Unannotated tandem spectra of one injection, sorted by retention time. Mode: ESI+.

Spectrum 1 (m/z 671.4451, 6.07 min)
151.0727  23, 208.1374  23, 226.0869  20, 267.1975  22, 272.1761  21, 273.1511  20, 291.1951  22, 318.2321  23, 336.8529  20, 398.8879  27, 465.0432  32, 472.2604  26, 521.2688  33, 531.2609  21, 568.8538  24, 576.8379  27, 600.0910  21, 601.3871  23, 620.0110  22, 635.4663  23, 669.4285  22, 671.4492  100

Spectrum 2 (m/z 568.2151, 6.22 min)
105.0303  11, 106.0486  12, 149.0576  100, 150.0641  29, 151.0651  11, 192.1156  10, 193.0481  17, 193.0847  40, 199.1474  12, 270.1722  9, 306.1803  10, 341.1025  21, 342.1062  24, 343.1169  9, 356.8847  9, 385.1194  15, 487.3559  29, 501.2470  11, 551.2860  11, 566.2576  9, 566.3125  9, 568.2106  16

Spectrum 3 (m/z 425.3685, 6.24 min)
132.9856  9, 182.1870  14, 220.9301  9, 241.9439  11, 257.1864  11, 288.9194  9, 309.2735  9, 322.3073  100, 322.3658  14, 322.9801  8, 323.3144  23, 341.2597  12, 343.2706  16, 363.2560  9, 383.1870  9, 386.2361  15, 389.3053  15, 393.2692  12, 402.1976  14, 407.3170  9, 423.2620  11, 425.3723  43

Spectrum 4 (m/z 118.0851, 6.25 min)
102.8366  15, 118.0858  100

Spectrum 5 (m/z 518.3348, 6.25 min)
89.0586  52, 125.0983  55, 151.0920  51, 177.1169  60, 209.1507  47, 211.1103  42, 224.0287  49, 239.1472  41, 298.2867  45, 302.1964  40, 322.3194  43, 354.1670  41, 379.2201  40, 404.8172  50, 408.0193  41, 421.3496  100, 423.3642  45, 438.3789  87, 457.3322  43, 465.3940  46, 481.1750  44, 499.3217  43

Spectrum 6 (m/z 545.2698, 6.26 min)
90.9749  15, 93.0669  19, 240.0890  16, 247.1667  14, 252.1643  14, 301.2088  14, 302.9848  14, 334.2632  15, 347.2313  15, 375.2623  16, 402.1577  14, 413.1796  18, 420.2408  15, 445.1492  13, 455.1793  15, 457.2089  18, 465.3812  17, 478.2317  14, 492.3417  18, 497.1837  14, 499.1316  16, 545.2687  100

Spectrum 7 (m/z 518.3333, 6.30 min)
109.1000  14, 111.1088  16, 127.1163  14, 133.0838  22, 134.0835  13, 177.1109  15, 195.1222  17, 203.1422  19, 231.1192  14, 239.1445  21, 377.7267  15, 389.7206  13, 403.2263  15, 421.3505  100, 422.3576  26, 423.3473  16, 438.3804  36, 439.3824  17, 458.2674  16, 465.3291  13, 467.3297  15, 501.3185  18

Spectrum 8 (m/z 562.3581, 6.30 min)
89.0584  31, 119.0885  29, 133.0840  70, 134.0904  30, 151.0943  27, 177.1129  38, 179.1273  30, 183.2079  26, 273.1043  31, 283.1731  51, 292.2196  32, 295.2657  29, 465.3775  73, 466.3863  32, 467.4257  27, 482.4056  100, 483.4078  97, 497.2673  32, 501.2562  40, 510.8308  33, 519.3763  30, 529.3320  29

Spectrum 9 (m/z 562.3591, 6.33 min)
111.1236  17, 125.0961  23, 133.0831  17, 177.1070  21, 239.1382  17, 265.1473  18, 283.1764  28, 331.2569  17, 353.2585  19, 353.7519  23, 365.1496  17, 393.1194  17, 418.7832  18, 465.3756  49, 473.9894  17, 482.4044  100, 482.4439  26, 483.4030  33, 501.2303  20, 511.3574  17, 521.3044  18, 525.3915  18

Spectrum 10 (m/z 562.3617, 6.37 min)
92.0628  16, 99.1191  15, 133.0880  15, 155.0990  18, 171.1226  16, 177.1099  27, 185.1048  13, 195.1225  15, 252.8910  15, 270.7510  13, 292.1658  16, 329.8727  14, 401.2256  13, 402.2137  17, 465.3817  21, 466.3828  16, 482.4041  100, 484.4077  19, 515.2987  16, 516.9562  16, 555.3734  15, 557.9437  16

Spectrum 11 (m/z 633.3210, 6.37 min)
121.1018  8, 123.1140  11, 155.1039  9, 157.0984  9, 172.8878  8, 187.1117  8, 189.1103  14, 234.0501  12, 308.1769  8, 311.2136  8, 317.2112  9, 318.2459  8, 341.2342  8, 343.1575  11, 345.2044  9, 376.1989  8, 426.9183  8, 513.3730  11, 523.2855  8, 530.1566  10, 569.1093  9, 633.3250  100

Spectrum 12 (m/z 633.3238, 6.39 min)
89.0698  6, 123.1162  6, 143.9311  6, 177.1086  6, 195.1419  6, 197.1131  6, 227.1460  6, 239.0844  5, 309.1233  6, 365.2062  7, 380.2894  6, 411.3189  6, 417.2184  6, 513.3723  19, 514.3762  14, 613.3603  14, 625.8799  6, 628.7330  6, 630.4140  6, 631.3378  8, 631.4265  8, 633.3224  100

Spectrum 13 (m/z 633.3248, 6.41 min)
125.0627  6, 131.0828  6, 177.1074  9, 195.0503  5, 223.1311  5, 263.1957  7, 273.1408  5, 283.9969  5, 291.2286  5, 309.1295  12, 336.0466  5, 337.2722  8, 365.1227  5, 421.2920  6, 429.2998  6, 435.3097  6, 513.3591  8, 514.3868  10, 590.1483  5, 595.4338  6, 630.3641  6, 633.3221  100

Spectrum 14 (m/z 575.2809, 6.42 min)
95.0838  17, 128.1496  18, 133.0819  19, 141.0928  17, 157.1532  19, 171.0966  17, 177.1059  19, 189.1075  18, 195.1364  17, 213.0094  22, 213.1719  21, 239.0951  23, 277.1805  21, 338.0978  16, 353.2623  18, 447.3120  16, 455.3269  35, 496.4097  23, 501.2303  18, 513.1526  19, 525.2061  21, 575.2821  100

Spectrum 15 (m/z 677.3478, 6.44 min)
89.0604  15, 95.9211  15, 99.0794  13, 127.1433  14, 188.1300  18, 223.1429  14, 247.2020  25, 259.1156  15, 277.0977  13, 287.2020  16, 293.2404  14, 339.2355  15, 362.9529  15, 379.2588  16, 397.3561  13, 409.3094  15, 485.2961  15, 557.4049  43, 600.4780  17, 669.9432  21, 672.4205  19, 677.3527  100

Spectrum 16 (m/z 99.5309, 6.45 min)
88.0210  100, 90.5266  77, 97.0274  60

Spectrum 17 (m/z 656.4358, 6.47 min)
133.0863  54, 163.1151  18, 226.9513  18, 227.2000  34, 228.1928  18, 241.1529  19, 243.2288  18, 247.2033  25, 291.2293  45, 375.2469  25, 397.7723  22, 418.7912  23, 426.3432  18, 518.9150  19, 524.8325  25, 561.3966  100, 562.3962  31, 575.4103  48, 576.4138  52, 648.4133  27, 648.9366  30, 656.4347  79

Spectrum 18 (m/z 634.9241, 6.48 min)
111.1173  15, 124.0805  19, 133.0853  35, 140.0627  14, 173.1308  13, 175.0966  16, 177.1125  22, 189.1418  16, 243.1451  13, 247.1997  20, 292.2471  15, 300.7052  15, 317.1791  16, 539.4104  28, 554.4223  15, 556.4410  24, 557.4486  26, 558.4659  14, 589.5494  14, 633.3210  100, 633.3922  25, 634.9312  30

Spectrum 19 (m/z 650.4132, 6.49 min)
89.0585  20, 113.0578  19, 133.0855  38, 179.1249  22, 183.2054  17, 195.0946  17, 216.1135  19, 271.2646  17, 272.2708  16, 308.2011  18, 371.1453  19, 372.7709  17, 374.7772  22, 388.2547  18, 414.8704  20, 415.2551  22, 465.3639  17, 554.4223  33, 570.4520  100, 571.4600  46, 612.3757  17, 648.4506  17

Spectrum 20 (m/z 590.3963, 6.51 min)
89.0597  96, 133.0872  100, 158.9627  48, 163.0770  64, 165.1041  79, 177.1103  97, 189.1074  58, 195.0586  48, 210.1409  54, 233.1445  51, 244.1816  50, 262.8829  43, 265.7270  45, 267.0931  43, 301.1467  45, 323.2266  47, 509.4037  57, 519.3325  48, 559.8751  43, 579.3320  43, 581.8806  54, 584.3749  53

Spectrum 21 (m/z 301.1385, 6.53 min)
86.1153  17, 97.1007  14, 107.0726  28, 133.0957  22, 137.1302  19, 180.9040  17, 209.0501  15, 229.1970  18, 234.9236  22, 240.2369  21, 248.2431  11, 249.2432  12, 265.1602  12, 301.1373  100

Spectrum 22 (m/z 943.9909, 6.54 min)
221.1045  56, 293.2064  37, 315.2173  43, 323.2088  42, 335.2344  55, 342.3035  39, 453.3362  33, 496.1869  36, 518.3129  34, 547.3582  34, 605.3367  40, 680.2999  47, 772.4084  38, 795.0983  36, 811.4265  36, 878.3103  36, 890.9875  44, 904.8974  34, 905.4117  45, 921.4961  34, 923.5007  34, 943.9905  100

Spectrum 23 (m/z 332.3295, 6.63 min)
91.0526  92, 149.0573  64, 149.0876  20, 151.0993  40, 200.0011  7, 205.9887  60, 222.0307  53, 223.2010  79, 227.9497  46, 240.2681  100, 244.9340  37, 266.8787  47, 283.0864  57, 297.2336  41, 327.0047  30

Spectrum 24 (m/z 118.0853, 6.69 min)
117.0624  17, 118.0855  100, 118.1036  22

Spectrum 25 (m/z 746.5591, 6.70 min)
89.0585  40, 102.0699  32, 133.0848  69, 135.0892  38, 143.1118  33, 156.0411  37, 161.1179  43, 165.1295  35, 168.0392  38, 178.1125  38, 220.9300  31, 223.1220  31, 273.1867  39, 311.3044  32, 387.0130  33, 483.3781  40, 491.3583  37, 491.9313  34, 603.9481  34, 691.9744  32, 743.2887  34, 746.5527  100

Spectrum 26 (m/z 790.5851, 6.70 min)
89.0619  22, 95.0449  24, 111.1165  32, 113.1318  24, 133.0841  25, 174.1157  30, 185.1316  25, 191.0671  24, 211.0958  29, 287.0233  29, 310.1900  25, 321.1675  50, 413.8344  32, 439.1504  24, 445.8120  28, 596.1856  24, 608.4266  31, 623.3357  23, 761.9459  24, 773.5416  28, 773.7234  23, 790.5950  100

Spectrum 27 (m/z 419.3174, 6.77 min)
89.0585  41, 99.1210  40, 133.0910  48, 155.1013  51, 175.0956  42, 177.1085  52, 210.0976  40, 269.1699  38, 291.2013  46, 301.2743  42, 318.1925  100, 319.1969  94, 327.2105  59, 330.3890  38, 340.2835  46, 389.3209  54, 396.2433  43, 402.7837  39, 411.2946  49, 411.7966  57, 413.7819  44, 414.1702  39

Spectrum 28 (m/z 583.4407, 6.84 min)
124.0775  39, 133.0863  62, 134.0868  37, 137.0650  36, 159.1131  37, 169.1078  27, 213.2256  27, 221.1399  26, 225.0743  31, 234.2020  28, 255.2274  37, 257.2416  46, 258.2427  27, 345.1155  27, 346.9053  26, 385.1780  29, 422.8693  38, 495.3880  30, 501.3858  27, 514.0355  26, 539.4243  26, 583.4324  100

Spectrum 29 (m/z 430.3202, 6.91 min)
132.1090  12, 140.0697  16, 143.1047  11, 156.0387  13, 161.0978  12, 175.8619  9, 178.9972  12, 183.0359  12, 204.2007  9, 221.1843  11, 226.9497  15, 312.2945  10, 337.6519  8, 344.9531  12, 361.2808  9, 376.2064  9, 393.8291  8, 403.8777  8, 423.2619  17, 428.3816  8, 428.7232  9, 430.3187  100

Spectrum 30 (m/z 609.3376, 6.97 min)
133.0819  22, 153.0852  24, 163.0567  31, 165.0862  29, 201.1526  20, 220.9271  23, 237.1256  31, 275.1222  22, 328.2029  24, 336.1849  23, 343.2125  26, 387.1430  19, 427.2179  35, 427.3864  21, 435.2183  21, 512.3332  20, 533.3009  29, 592.4443  23, 593.7369  20, 601.7322  19, 607.3376  27, 609.3370  100

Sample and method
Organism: Homo sapiens
Instrument: maXis
Material: skin swab, Face
Treatment: no beauty products
Clinical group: healthy
Time: week 1.5
Method: C18 positive ESI, maXis Q-TOF
Title: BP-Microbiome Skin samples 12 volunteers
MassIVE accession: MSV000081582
